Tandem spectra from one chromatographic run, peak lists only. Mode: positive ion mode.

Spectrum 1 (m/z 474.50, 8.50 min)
"m/z","abundance"
"466.0249","999"
"462.1459","222"
"461.2993","284"
"459.2751","287"
"457.2614","228"
"453.2053","310"
"447.1152","222"
"445.1192","508"
"443.2621","228"
"429.0862","336"
"422.0360","772"
"366.9882","297"
"342.0157","212"
"341.0147","604"
"295.0968","240"
"221.0826","238"
"133.0841","405"
"89.0587","294"

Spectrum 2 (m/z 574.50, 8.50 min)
"m/z","abundance"
"572.8643","72"
"572.3609","169"
"570.3218","93"
"569.3131","391"
"566.3678","104"
"565.3581","272"
"564.3585","999"
"561.3228","95"
"560.3203","79"
"555.0523","73"
"548.3331","163"
"547.3338","477"
"543.3049","72"
"489.2295","82"
"396.0401","137"
"177.1114","125"
"133.0860","164"
"89.0598","81"

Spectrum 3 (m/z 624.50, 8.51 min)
"m/z","abundance"
"622.3646","218"
"615.3348","76"
"614.3398","163"
"613.3391","553"
"610.3900","188"
"610.1900","71"
"609.3889","555"
"608.3829","999"
"605.3458","116"
"604.3528","174"
"592.3622","248"
"591.3565","671"
"587.3276","112"
"355.0665","50"
"221.1368","49"
"177.1110","167"
"133.0843","273"
"89.0588","123"

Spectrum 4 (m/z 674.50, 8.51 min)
"m/z","abundance"
"671.3119","178"
"670.3156","297"
"669.3088","999"
"666.7712","174"
"666.2736","239"
"657.2725","108"
"656.2831","170"
"655.7797","350"
"655.2814","465"
"653.3356","247"
"602.3134","151"
"561.1798","107"
"490.2353","102"
"489.2299","360"
"418.1923","201"
"289.1500","237"
"175.1061","161"
"133.0847","97"

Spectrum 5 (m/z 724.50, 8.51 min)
"m/z","abundance"
"716.3382","55"
"715.3398","170"
"714.3412","318"
"713.3363","999"
"712.1959","21"
"602.3169","21"
"489.2318","41"
"418.1931","31"
"289.1524","33"
"175.1063","20"

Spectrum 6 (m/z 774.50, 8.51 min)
"m/z","abundance"
"768.4661","328"
"767.4725","620"
"767.1330","779"
"766.7999","694"
"766.4767","318"
"762.4762","336"
"762.1440","408"
"761.8093","352"
"761.4709","582"
"761.2509","338"
"760.7607","473"
"759.3606","286"
"757.3683","999"
"753.4664","360"
"752.9667","348"
"752.7857","388"
"752.4604","320"
"750.7680","475"

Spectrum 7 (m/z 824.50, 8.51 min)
"m/z","abundance"
"821.3415","384"
"817.4902","376"
"816.4869","486"
"812.4979","333"
"811.4887","459"
"810.4949","400"
"808.9999","466"
"808.8335","620"
"808.4927","702"
"807.4865","466"
"804.8210","399"
"804.4886","766"
"804.1628","999"
"803.8314","643"
"803.1603","378"
"802.4872","334"
"798.5017","360"
"794.4993","424"

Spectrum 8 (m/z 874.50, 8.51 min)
"m/z","abundance"
"872.5289","116"
"872.0226","82"
"870.5096","59"
"867.4083","71"
"866.4093","193"
"865.4130","551"
"865.0337","66"
"864.5282","69"
"864.4136","999"
"864.0208","85"
"863.5200","63"
"863.4226","128"
"855.5095","75"
"851.3129","64"
"849.5193","67"
"841.1893","60"
"840.8510","65"
"747.3246","60"

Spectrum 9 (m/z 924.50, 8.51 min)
"m/z","abundance"
"922.4578","229"
"921.4465","451"
"920.4617","493"
"920.0625","132"
"919.5618","146"
"918.5569","67"
"915.2206","76"
"909.4639","127"
"908.4599","117"
"907.4512","375"
"905.5493","76"
"905.3746","69"
"904.5323","82"
"904.3661","237"
"903.3688","541"
"902.3657","999"
"900.5301","67"
"839.3197","69"

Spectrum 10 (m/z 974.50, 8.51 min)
"m/z","abundance"
"967.3496","765"
"966.5518","441"
"966.3318","938"
"965.5497","721"
"961.5699","557"
"961.0945","496"
"960.5574","999"
"959.5557","959"
"959.3901","641"
"958.5529","579"
"958.0439","540"
"957.5535","587"
"954.5759","681"
"953.5681","539"
"951.5706","532"
"951.4785","561"
"950.5461","539"
"934.5606","410"

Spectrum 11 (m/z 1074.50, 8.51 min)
"m/z","abundance"
"1072.4583","224"
"1071.6060","33"
"1070.6130","40"
"1069.6034","41"
"1069.0989","36"
"1064.6428","30"
"1061.3945","49"
"1061.1234","33"
"1060.4008","189"
"1059.4064","348"
"1058.4126","352"
"1055.6302","42"
"1054.6198","65"
"1053.4718","80"
"1052.4822","384"
"1051.4817","999"
"1050.4774","461"
"1039.1332","30"

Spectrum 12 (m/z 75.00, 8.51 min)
"m/z","abundance"
"73.0680","26"
"72.0826","129"
"70.0638","102"
"69.0462","118"
"61.0360","210"
"60.0787","63"
"60.0518","44"
"59.0508","999"
"58.8734","65"
"58.0686","36"
"58.0318","23"
"56.0507","34"
"55.0539","23"
"53.0387","41"
"53.0008","70"

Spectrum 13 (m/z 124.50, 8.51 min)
"m/z","abundance"
"122.0957","62"
"121.0273","86"
"119.0854","107"
"118.0857","999"
"117.0626","58"
"114.0915","50"
"84.0441","48"
"77.0381","70"
"73.0643","115"
"72.0787","79"
"70.0625","102"
"67.0525","54"
"66.0306","50"
"65.0387","140"
"59.0720","157"
"59.0476","153"
"58.0648","593"
"55.0540","55"

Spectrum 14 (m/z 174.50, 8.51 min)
"m/z","abundance"
"171.1446","280"
"170.0943","297"
"163.0384","335"
"162.1122","999"
"160.0923","584"
"155.1087","308"
"153.0713","272"
"149.0259","793"
"135.0999","441"
"135.0443","506"
"133.0667","374"
"126.0951","262"
"120.0789","332"
"115.0561","251"
"107.0833","315"
"84.9603","254"
"84.0819","260"
"73.0642","260"

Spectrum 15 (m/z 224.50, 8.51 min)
"m/z","abundance"
"220.1876","432"
"217.1112","331"
"214.0953","210"
"211.1476","345"
"206.1641","399"
"205.1603","814"
"177.1269","244"
"165.0576","352"
"162.0761","217"
"161.0649","496"
"159.0659","447"
"149.0244","999"
"145.1017","232"
"129.0685","224"
"121.0286","227"
"105.0006","391"
"93.0704","313"
"91.0565","280"

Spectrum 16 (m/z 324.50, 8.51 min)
"m/z","abundance"
"316.1414","90"
"315.1344","244"
"314.1342","583"
"313.1546","405"
"301.1374","97"
"296.6857","81"
"296.1823","197"
"288.1478","126"
"274.1176","102"
"273.1246","127"
"245.1125","82"
"231.0613","121"
"177.1125","110"
"166.0867","94"
"133.0867","312"
"121.0833","109"
"120.0809","999"
"89.0597","240"

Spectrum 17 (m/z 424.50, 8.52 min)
"m/z","abundance"
"418.1980","534"
"416.0640","309"
"415.2572","257"
"413.2422","270"
"406.0651","527"
"405.1716","225"
"403.1716","276"
"396.0414","999"
"384.0768","726"
"295.1031","224"
"273.1276","370"
"240.0247","231"
"239.0125","598"
"227.0462","337"
"221.0019","758"
"149.0305","226"
"133.0856","290"
"125.9638","241"

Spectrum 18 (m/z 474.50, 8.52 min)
"m/z","abundance"
"468.0264","198"
"467.0279","328"
"466.0259","999"
"461.7997","190"
"461.2920","427"
"460.2916","212"
"459.2826","193"
"453.2068","252"
"445.1219","505"
"443.7654","190"
"443.2852","270"
"435.2557","337"
"429.0916","415"
"423.0337","199"
"422.0356","645"
"366.9941","194"
"341.0200","295"
"133.0840","200"

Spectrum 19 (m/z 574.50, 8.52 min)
"m/z","abundance"
"572.8687","129"
"572.3628","204"
"570.3254","133"
"569.3174","334"
"566.3555","135"
"565.3630","416"
"565.2319","104"
"564.3627","999"
"562.3273","91"
"561.3190","113"
"555.0536","119"
"548.3371","150"
"547.3364","478"
"543.3068","98"
"489.2348","111"
"396.0474","185"
"177.1114","124"
"133.0876","142"

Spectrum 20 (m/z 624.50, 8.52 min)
"m/z","abundance"
"622.3634","168"
"615.3412","69"
"614.3455","187"
"613.3400","579"
"610.3880","152"
"610.1781","78"
"609.3889","505"
"608.3832","999"
"605.3447","88"
"604.3564","142"
"593.3598","77"
"592.3616","217"
"591.3573","621"
"587.3271","104"
"221.1380","53"
"177.1126","160"
"133.0861","288"
"89.0611","107"

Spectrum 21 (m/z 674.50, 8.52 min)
"m/z","abundance"
"671.3151","209"
"670.3183","368"
"669.3173","999"
"666.7806","152"
"666.2780","248"
"657.2773","177"
"656.2902","184"
"655.7880","313"
"655.2870","484"
"653.3398","255"
"602.3196","135"
"561.1782","99"
"490.2369","92"
"489.2351","343"
"418.1963","198"
"289.1544","220"
"175.1078","163"
"133.0881","156"

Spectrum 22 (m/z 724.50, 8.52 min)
"m/z","abundance"
"716.3386","64"
"715.3418","197"
"714.3411","332"
"713.3379","999"
"712.1829","32"
"602.3179","24"
"489.2345","55"
"418.1932","34"
"289.1512","40"
"175.1080","21"

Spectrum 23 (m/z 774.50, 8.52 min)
"m/z","abundance"
"767.8080","418"
"767.4716","859"
"767.1418","999"
"766.8088","664"
"766.4700","376"
"762.4732","587"
"762.1425","556"
"761.8127","697"
"761.4706","787"
"761.2560","410"
"760.7686","618"
"758.4036","375"
"757.3662","985"
"753.4681","424"
"752.9701","475"
"750.7662","410"
"674.2567","385"
"655.2842","587"

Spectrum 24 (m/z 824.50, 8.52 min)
"m/z","abundance"
"821.3173","415"
"817.4783","320"
"816.4901","537"
"812.4861","310"
"810.4991","412"
"809.5012","310"
"809.3315","323"
"808.8350","828"
"808.4964","855"
"807.4951","425"
"804.4982","713"
"804.1628","999"
"803.8239","819"
"803.4892","390"
"798.8249","442"
"795.4896","367"
"730.7838","349"
"264.9330","353"

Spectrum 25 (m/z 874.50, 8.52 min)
"m/z","abundance"
"872.5302","112"
"870.5121","52"
"869.5199","58"
"867.4332","52"
"866.4182","173"
"865.4189","526"
"864.5257","73"
"864.4126","999"
"864.0261","76"
"863.4349","190"
"862.5132","59"
"861.5079","68"
"861.3293","70"
"860.4909","54"
"858.5080","54"
"856.5146","55"
"850.5195","77"
"576.2623","57"

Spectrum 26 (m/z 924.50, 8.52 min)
"m/z","abundance"
"922.4562","150"
"921.4528","420"
"920.4695","320"
"920.0724","65"
"919.5704","76"
"917.4963","65"
"915.5567","61"
"914.5566","68"
"910.5214","77"
"909.4771","62"
"908.4609","88"
"907.4521","254"
"905.3799","63"
"904.3764","228"
"903.3757","500"
"902.3748","999"
"713.3431","64"
"264.9359","56"

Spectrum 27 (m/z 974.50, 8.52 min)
"m/z","abundance"
"972.5634","288"
"972.3273","310"
"966.3511","999"
"966.0729","308"
"965.4635","252"
"960.5560","384"
"960.3820","419"
"959.5493","624"
"959.3976","816"
"958.5532","446"
"958.0485","230"
"957.5626","358"
"956.5475","276"
"955.5639","230"
"952.2565","274"
"951.5633","214"
"951.4844","525"
"264.9362","356"

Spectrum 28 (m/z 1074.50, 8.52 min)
"m/z","abundance"
"1072.4592","282"
"1071.6284","54"
"1070.6102","64"
"1069.6017","50"
"1068.6187","57"
"1064.5927","32"
"1061.4183","48"
"1060.4000","164"
"1059.4054","378"
"1058.4073","336"
"1056.6299","44"
"1055.6335","55"
"1054.6184","75"
"1053.4872","132"
"1052.4863","328"
"1051.4800","999"
"1050.4794","492"
"264.9327","32"

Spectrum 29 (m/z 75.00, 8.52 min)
"m/z","abundance"
"72.0805","69"
"70.0648","42"
"69.0432","195"
"65.0400","33"
"63.0272","32"
"61.0363","260"
"60.0784","39"
"60.0447","126"
"59.0492","999"
"56.0500","27"
"55.0543","26"
"53.0408","22"
"53.0009","209"

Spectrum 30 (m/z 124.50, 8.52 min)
"m/z","abundance"
"121.0920","58"
"121.0287","82"
"118.0868","861"
"117.0547","116"
"107.0741","65"
"91.0544","121"
"84.0451","71"
"81.0684","57"
"79.0525","82"
"77.0393","90"
"73.0673","75"
"72.0821","60"
"70.0658","151"
"65.0394","173"
"59.0715","292"
"59.0490","180"
"58.0656","999"
"56.0530","71"

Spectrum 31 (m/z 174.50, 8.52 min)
"m/z","abundance"
"163.0387","405"
"162.1111","999"
"157.0906","435"
"149.0194","763"
"135.0419","487"
"133.0634","219"
"130.0722","318"
"128.0603","258"
"109.1003","225"
"105.0690","273"
"95.0852","223"
"93.0646","263"
"91.0531","230"
"81.0695","211"
"77.0378","228"
"70.0636","360"
"67.0516","260"
"59.0507","332"

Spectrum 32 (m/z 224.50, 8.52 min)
"m/z","abundance"
"220.1834","328"
"217.1847","183"
"217.1054","215"
"211.1443","290"
"206.1639","170"
"205.1608","999"
"188.0668","200"
"177.1268","178"
"165.0550","315"
"161.0646","300"
"160.0863","193"
"159.0675","295"
"149.0226","862"
"133.0963","168"
"131.0846","171"
"121.0643","240"
"105.0012","290"
"93.0703","193"

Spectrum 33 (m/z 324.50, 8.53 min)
"m/z","abundance"
"317.1139","93"
"316.1822","235"
"315.1357","334"
"314.1339","676"
"313.1593","487"
"305.1612","94"
"301.1392","139"
"296.6888","89"
"296.1853","316"
"288.1518","102"
"273.1264","121"
"264.9362","141"
"231.0577","147"
"177.1126","180"
"133.0871","345"
"121.0846","149"
"120.0816","999"
"89.0600","261"

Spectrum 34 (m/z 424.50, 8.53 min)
"m/z","abundance"
"418.2006","195"
"416.0767","206"
"413.2452","230"
"409.1816","286"
"406.0668","405"
"397.0481","187"
"396.0475","999"
"384.0821","727"
"338.0944","247"
"273.1271","199"
"239.0156","733"
"227.0492","276"
"221.0042","818"
"206.0488","193"
"149.0338","309"
"133.0868","247"
"126.0141","190"
"125.9649","346"

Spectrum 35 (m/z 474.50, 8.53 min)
"m/z","abundance"
"468.0291","255"
"467.0344","331"
"466.0315","999"
"461.2969","281"
"460.2862","252"
"459.2858","248"
"457.2675","272"
"453.2215","235"
"445.1245","409"
"435.2532","261"
"429.0872","383"
"422.0358","744"
"341.0200","524"
"264.9327","553"
"248.9601","272"
"221.0844","245"
"133.0864","378"
"89.0602","276"

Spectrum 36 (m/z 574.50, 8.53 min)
"m/z","abundance"
"572.8600","132"
"572.3660","228"
"570.3196","189"
"569.3116","386"
"566.3637","116"
"565.3643","399"
"565.2293","139"
"564.3599","999"
"562.3422","118"
"561.3176","139"
"555.2645","100"
"555.0483","190"
"548.3410","192"
"547.3334","523"
"489.2289","102"
"396.0454","210"
"177.1009","196"
"133.0863","217"

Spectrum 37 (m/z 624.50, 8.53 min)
"m/z","abundance"
"622.3678","133"
"615.3455","86"
"614.3466","195"
"613.3465","544"
"610.3911","177"
"610.1907","70"
"609.3945","496"
"608.3888","999"
"605.3579","99"
"604.3596","157"
"593.3701","63"
"592.3687","209"
"591.3639","616"
"587.3308","88"
"221.1406","49"
"177.1148","158"
"133.0878","239"
"89.0610","97"

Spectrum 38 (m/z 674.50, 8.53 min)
"m/z","abundance"
"671.3203","186"
"670.3177","339"
"669.3135","999"
"666.7809","133"
"666.2770","168"
"657.2807","200"
"656.2838","130"
"655.7866","297"
"655.2898","428"
"654.3486","106"
"653.3377","292"
"602.3190","136"
"489.2360","338"
"418.1964","209"
"289.1542","179"
"177.1149","98"
"175.1079","180"
"133.0870","150"

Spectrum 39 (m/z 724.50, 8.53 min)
"m/z","abundance"
"721.7825","22"
"716.3414","65"
"715.3436","192"
"714.3482","348"
"713.3420","999"
"712.1893","21"
"602.3221","34"
"489.2361","66"
"418.1968","32"
"289.1551","41"
"175.1108","24"

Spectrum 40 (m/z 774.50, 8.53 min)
"m/z","abundance"
"767.4716","841"
"767.1412","999"
"766.8042","654"
"766.4769","429"
"762.4738","519"
"762.1368","453"
"761.8011","834"
"761.4703","689"
"761.2626","394"
"760.7608","640"
"757.3690","792"
"753.4593","508"
"753.2660","692"
"752.9675","376"
"752.7782","577"
"752.4579","414"
"750.7632","696"
"655.2801","510"

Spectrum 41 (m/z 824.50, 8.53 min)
"m/z","abundance"
"821.3401","404"
"817.0027","345"
"816.4877","433"
"812.4822","320"
"810.4930","340"
"809.4958","319"
"809.0002","379"
"808.8337","722"
"808.4921","719"
"806.4830","409"
"804.4979","728"
"804.1604","999"
"803.8276","752"
"803.5010","323"
"798.8318","333"
"798.4871","357"
"730.7825","455"
"264.9360","346"

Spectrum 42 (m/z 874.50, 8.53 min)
"m/z","abundance"
"872.8749","53"
"872.5317","135"
"870.5196","54"
"869.5093","57"
"867.2849","64"
"866.4143","142"
"865.4207","540"
"864.5350","64"
"864.4144","999"
"864.0383","96"
"863.4193","153"
"862.5114","63"
"850.5278","56"
"846.4124","54"
"840.8431","55"
"690.3203","49"
"576.2670","49"
"264.9351","64"

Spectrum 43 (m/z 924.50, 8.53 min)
"m/z","abundance"
"922.4446","166"
"921.4512","360"
"920.4696","371"
"920.0743","92"
"919.5668","104"
"918.5715","60"
"915.5714","73"
"915.2369","65"
"914.8990","69"
"913.5648","62"
"908.4511","147"
"907.4557","281"
"904.3723","234"
"903.3788","458"
"903.0136","54"
"902.3710","999"
"713.3476","69"
"264.9374","83"

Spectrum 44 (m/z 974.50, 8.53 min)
"m/z","abundance"
"972.3259","381"
"971.5894","416"
"967.5262","407"
"967.3560","594"
"966.3526","775"
"965.5450","436"
"961.5826","421"
"961.3765","414"
"960.5561","620"
"960.3974","500"
"959.5683","563"
"959.3953","867"
"958.5555","413"
"957.5378","483"
"953.4948","377"
"952.4980","483"
"951.4767","999"
"264.9351","479"

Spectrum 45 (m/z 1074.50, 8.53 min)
"m/z","abundance"
"1072.4584","338"
"1071.6194","56"
"1070.6189","65"
"1069.6123","44"
"1068.6156","46"
"1061.4124","76"
"1061.1133","39"
"1060.4034","193"
"1059.4025","380"
"1058.4153","351"
"1056.6289","41"
"1055.6256","59"
"1054.6086","119"
"1053.4808","98"
"1053.1478","30"
"1052.4799","359"
"1051.4824","999"
"1050.4819","551"

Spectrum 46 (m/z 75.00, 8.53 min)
"m/z","abundance"
"73.0666","54"
"72.0807","89"
"72.0398","35"
"70.0621","110"
"69.0430","253"
"65.0326","25"
"61.0325","271"
"60.0799","57"
"60.0427","134"
"59.0487","999"
"58.8746","66"
"58.0647","41"
"56.0461","35"
"55.0543","31"
"53.0391","65"
"53.0009","122"

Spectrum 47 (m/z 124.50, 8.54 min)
"m/z","abundance"
"122.0979","59"
"118.0864","999"
"115.0569","65"
"114.0658","76"
"109.0725","60"
"108.0807","77"
"89.0594","72"
"84.0445","59"
"79.0537","61"
"73.0646","129"
"72.0825","88"
"70.0656","153"
"66.0437","60"
"65.0388","103"
"59.0725","168"
"59.0502","201"
"58.0655","586"
"55.0552","62"

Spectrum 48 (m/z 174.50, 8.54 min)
"m/z","abundance"
"170.0941","719"
"163.1199","475"
"163.0421","706"
"162.1132","705"
"157.0902","480"
"156.0787","525"
"149.0249","999"
"135.0466","489"
"134.0611","555"
"117.0637","481"
"115.0547","593"
"107.0500","486"
"91.0547","741"
"79.0545","503"
"77.0394","623"
"73.0646","511"
"70.0654","484"
"55.0543","572"

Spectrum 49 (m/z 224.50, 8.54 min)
"m/z","abundance"
"222.1127","284"
"220.1835","418"
"219.1744","269"
"211.1431","323"
"206.1591","261"
"206.0509","221"
"205.1588","999"
"204.1521","210"
"201.1594","269"
"177.0529","260"
"165.0551","280"
"161.0634","289"
"159.0661","304"
"149.0232","973"
"131.0504","296"
"105.0009","329"
"91.0542","315"
"69.0704","200"

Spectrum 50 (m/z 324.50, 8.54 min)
"m/z","abundance"
"315.1359","215"
"314.1310","519"
"313.1530","281"
"301.1373","85"
"296.1806","76"
"288.1487","130"
"274.1173","67"
"273.1214","151"
"267.1359","76"
"264.9316","80"
"245.1163","80"
"231.0581","194"
"177.1118","77"
"166.0848","103"
"133.0835","216"
"121.0844","97"
"120.0804","999"
"89.0586","237"

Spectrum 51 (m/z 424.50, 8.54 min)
"m/z","abundance"
"418.2028","206"
"416.0698","305"
"406.0660","379"
"396.0454","999"
"384.0826","919"
"365.0270","239"
"239.0152","673"
"232.9850","260"
"227.0478","260"
"223.0737","213"
"221.0028","709"
"211.0070","254"
"206.0475","357"
"201.0469","216"
"149.0323","357"
"133.0872","220"
"126.0137","224"
"125.9648","281"

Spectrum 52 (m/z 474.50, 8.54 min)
"m/z","abundance"
"472.2611","235"
"468.0276","328"
"466.0260","999"
"461.2963","389"
"459.2829","294"
"453.2081","318"
"445.1173","639"
"429.0850","455"
"422.0381","662"
"366.9893","249"
"342.0202","265"
"341.0162","761"
"264.9320","769"
"248.9588","530"
"221.0834","301"
"207.0322","267"
"133.0855","489"
"89.0584","397"

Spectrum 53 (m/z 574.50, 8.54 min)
"m/z","abundance"
"572.8600","127"
"572.3666","196"
"571.3403","115"
"569.3134","492"
"566.3615","130"
"565.3626","328"
"565.2232","180"
"564.3602","999"
"560.3307","110"
"555.0549","206"
"548.3403","170"
"547.3321","483"
"396.0442","240"
"324.0582","106"
"177.0873","129"
"133.0859","210"
"120.0809","117"
"89.0584","101"

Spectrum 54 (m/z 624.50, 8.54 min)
"m/z","abundance"
"622.3663","170"
"615.3288","77"
"614.3449","198"
"613.3441","597"
"611.1948","63"
"610.3927","152"
"610.1886","86"
"609.3909","516"
"609.2888","68"
"608.3867","999"
"605.3513","108"
"604.3588","153"
"592.3649","227"
"591.3615","689"
"587.3315","101"
"177.1126","130"
"133.0862","213"
"89.0600","85"

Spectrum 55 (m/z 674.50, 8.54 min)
"m/z","abundance"
"671.3123","190"
"670.3144","320"
"669.3113","999"
"666.7734","198"
"666.2730","260"
"657.2730","198"
"656.2832","205"
"655.7812","414"
"655.2827","551"
"654.3393","125"
"653.3375","264"
"602.3148","179"
"561.1823","113"
"489.2314","362"
"418.1938","200"
"289.1526","230"
"175.1079","163"
"133.0868","116"

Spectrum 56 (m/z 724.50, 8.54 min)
"m/z","abundance"
"721.7763","31"
"716.3259","82"
"715.3342","173"
"714.3401","310"
"713.3349","999"
"712.1779","34"
"710.4329","29"
"706.3951","35"
"602.3082","46"
"540.1335","29"
"489.2289","77"
"418.1911","54"
"289.1507","54"
"175.1066","23"

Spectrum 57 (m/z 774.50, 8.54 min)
"m/z","abundance"
"771.4644","477"
"767.4645","784"
"767.1343","981"
"766.7969","872"
"766.4592","481"
"762.4607","421"
"762.1326","570"
"761.7997","895"
"761.4600","818"
"760.7485","999"
"757.3596","984"
"753.2557","454"
"752.7758","525"
"752.4497","559"
"750.7604","705"
"655.7753","505"
"655.2773","765"
"264.9318","468"

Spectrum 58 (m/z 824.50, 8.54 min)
"m/z","abundance"
"816.9992","393"
"816.4940","468"
"816.0021","404"
"811.4938","539"
"809.4963","391"
"809.3367","408"
"808.8356","549"
"808.4905","852"
"807.4890","419"
"804.8225","487"
"804.4907","944"
"804.1678","999"
"803.8267","816"
"803.4902","411"
"798.4900","401"
"794.4859","524"
"730.7784","520"
"264.9309","451"

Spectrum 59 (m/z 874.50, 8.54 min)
"m/z","abundance"
"872.8775","58"
"872.5380","97"
"866.4237","169"
"865.4156","454"
"864.5288","62"
"864.4194","999"
"864.0383","112"
"863.5153","86"
"863.4223","134"
"863.0236","64"
"862.5025","101"
"861.3458","61"
"854.4941","59"
"850.5318","66"
"841.5192","67"
"761.2591","61"
"576.2753","56"
"264.9365","91"

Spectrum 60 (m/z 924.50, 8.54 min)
"m/z","abundance"
"922.4476","199"
"921.4514","447"
"920.5590","80"
"920.4662","335"
"920.0827","135"
"919.5685","86"
"916.5255","67"
"915.5574","102"
"915.2188","84"
"909.4598","100"
"908.4501","140"
"907.4457","330"
"907.2298","69"
"904.3727","218"
"903.3702","486"
"902.3680","999"
"839.3151","69"
"264.9332","135"

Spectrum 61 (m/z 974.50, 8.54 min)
"m/z","abundance"
"972.5649","234"
"972.3314","275"
"967.3494","444"
"966.3401","630"
"962.4714","227"
"960.5616","327"
"960.3958","391"
"959.5464","211"
"959.3662","551"
"958.5779","295"
"956.8775","227"
"956.5652","242"
"953.5640","241"
"953.4113","620"
"952.4654","529"
"951.4653","999"
"951.0560","321"
"264.9294","301"

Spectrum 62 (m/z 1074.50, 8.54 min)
"m/z","abundance"
"1072.4572","323"
"1070.6134","38"
"1069.6182","36"
"1069.1118","35"
"1061.6302","42"
"1061.3958","58"
"1060.3978","187"
"1059.4030","365"
"1058.4055","434"
"1057.6106","39"
"1056.6002","52"
"1055.6177","70"
"1054.6364","97"
"1053.4927","123"
"1052.4821","385"
"1051.4811","999"
"1050.4757","550"
"264.9371","38"

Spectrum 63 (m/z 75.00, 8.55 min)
"m/z","abundance"
"72.0803","39"
"72.0475","26"
"70.0638","43"
"69.0449","179"
"61.0401","223"
"61.0031","73"
"60.0533","151"
"59.0499","999"
"58.0646","92"
"55.0533","65"
"53.0400","45"
"53.0030","176"
"51.0237","22"
"50.0129","22"

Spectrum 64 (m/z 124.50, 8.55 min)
"m/z","abundance"
"121.0308","114"
"119.0877","99"
"118.0864","999"
"115.0611","66"
"114.0686","52"
"92.0528","54"
"91.0533","86"
"89.0600","58"
"84.0433","71"
"81.0367","56"
"77.0386","68"
"73.0663","75"
"72.0821","70"
"70.0656","152"
"65.0381","100"
"59.0722","222"
"59.0509","167"
"58.0655","682"

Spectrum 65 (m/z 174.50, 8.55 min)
"m/z","abundance"
"163.0382","598"
"162.1112","738"
"162.0531","918"
"158.0976","469"
"157.0863","420"
"151.1137","390"
"149.0230","971"
"146.0633","326"
"135.0451","935"
"134.0612","999"
"133.0661","409"
"130.0295","671"
"118.0839","356"
"115.0544","719"
"91.0538","384"
"82.0632","431"
"79.0517","366"
"55.0538","437"

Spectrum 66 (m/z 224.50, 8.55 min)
"m/z","abundance"
"220.1785","381"
"219.1776","323"
"217.1109","329"
"206.0497","298"
"205.1568","999"
"195.1303","228"
"177.1293","305"
"177.0541","298"
"165.0545","225"
"161.0629","320"
"159.0641","496"
"149.1323","234"
"149.0227","719"
"131.0432","250"
"129.0689","317"
"93.0676","316"
"91.0534","250"
"77.0377","283"

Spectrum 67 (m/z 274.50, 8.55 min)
"m/z","abundance"
"272.1865","56"
"267.1250","28"
"264.9345","37"
"260.1898","26"
"248.9620","29"
"232.9860","34"
"225.1137","26"
"205.0848","102"
"185.0781","29"
"184.0767","219"
"183.0712","34"
"167.0745","36"
"161.0631","24"
"150.0283","185"
"149.0240","999"
"133.0900","23"
"130.0524","41"
"121.0298","42"

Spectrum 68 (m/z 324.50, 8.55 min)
"m/z","abundance"
"316.1834","101"
"315.1363","260"
"314.1346","656"
"313.1560","514"
"307.1233","86"
"301.1473","116"
"296.1842","120"
"287.1490","83"
"273.1293","88"
"267.1510","84"
"264.9363","131"
"231.0589","167"
"177.1132","145"
"166.0868","124"
"133.0861","253"
"121.0860","115"
"120.0823","999"
"89.0603","181"

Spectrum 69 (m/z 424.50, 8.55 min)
"m/z","abundance"
"418.1960","276"
"416.0750","275"
"406.0620","352"
"396.0454","814"
"385.0855","242"
"384.0828","999"
"338.0927","285"
"239.0130","693"
"232.9841","440"
"228.0334","279"
"226.9791","447"
"223.0748","648"
"221.0024","893"
"211.0033","407"
"206.0489","803"
"149.0312","414"
"126.0130","247"
"125.9641","351"

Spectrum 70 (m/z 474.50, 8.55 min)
"m/z","abundance"
"466.0269","806"
"465.1775","353"
"461.2923","357"
"459.2876","288"
"458.2659","296"
"451.2070","323"
"446.1167","330"
"445.1201","707"
"435.2527","309"
"429.0887","462"
"428.0680","454"
"422.0351","621"
"341.0151","642"
"264.9330","999"
"248.9588","725"
"221.0818","324"
"147.0651","289"
"133.0844","388"

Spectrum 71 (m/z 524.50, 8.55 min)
"m/z","abundance"
"521.3260","212"
"520.3362","463"
"518.1922","244"
"517.3271","326"
"517.2472","228"
"516.8291","353"
"511.2139","313"
"506.2282","256"
"503.3038","364"
"503.1156","321"
"499.2736","218"
"283.0519","229"
"282.0504","266"
"281.0518","999"
"264.9348","311"
"147.0663","239"
"133.0866","270"
"120.0796","212"

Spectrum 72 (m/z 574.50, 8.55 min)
"m/z","abundance"
"572.8661","133"
"572.3610","266"
"570.3411","129"
"569.3154","521"
"566.3518","133"
"565.3596","321"
"565.2311","247"
"564.3639","999"
"561.3118","127"
"555.0543","244"
"548.3370","152"
"547.3343","575"
"489.2307","124"
"396.0433","353"
"324.0592","145"
"177.0974","230"
"133.0862","225"
"120.0816","131"

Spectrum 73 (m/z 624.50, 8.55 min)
"m/z","abundance"
"622.3668","145"
"614.3442","153"
"613.3420","509"
"611.1779","54"
"610.3911","145"
"610.1810","90"
"609.3894","474"
"608.3837","999"
"605.3433","76"
"604.3494","127"
"593.3661","48"
"592.3586","185"
"591.3581","543"
"587.3292","79"
"355.0680","56"
"177.1119","122"
"133.0860","222"
"89.0602","96"

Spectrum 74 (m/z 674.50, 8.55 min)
"m/z","abundance"
"671.3073","195"
"670.3120","320"
"669.3132","999"
"666.7733","165"
"666.2728","216"
"657.2761","207"
"656.2859","211"
"655.7827","416"
"655.2838","564"
"654.3377","139"
"653.3391","294"
"652.4107","174"
"602.3184","212"
"561.1769","140"
"489.2321","377"
"418.1955","251"
"289.1521","247"
"175.1068","144"

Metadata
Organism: Homo sapiens
Mass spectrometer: TripleTOF 5600+
Sample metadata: method: SWATH positive mode; material: serum; clinical group: NASH with hepatocellular carcinoma
Dataset: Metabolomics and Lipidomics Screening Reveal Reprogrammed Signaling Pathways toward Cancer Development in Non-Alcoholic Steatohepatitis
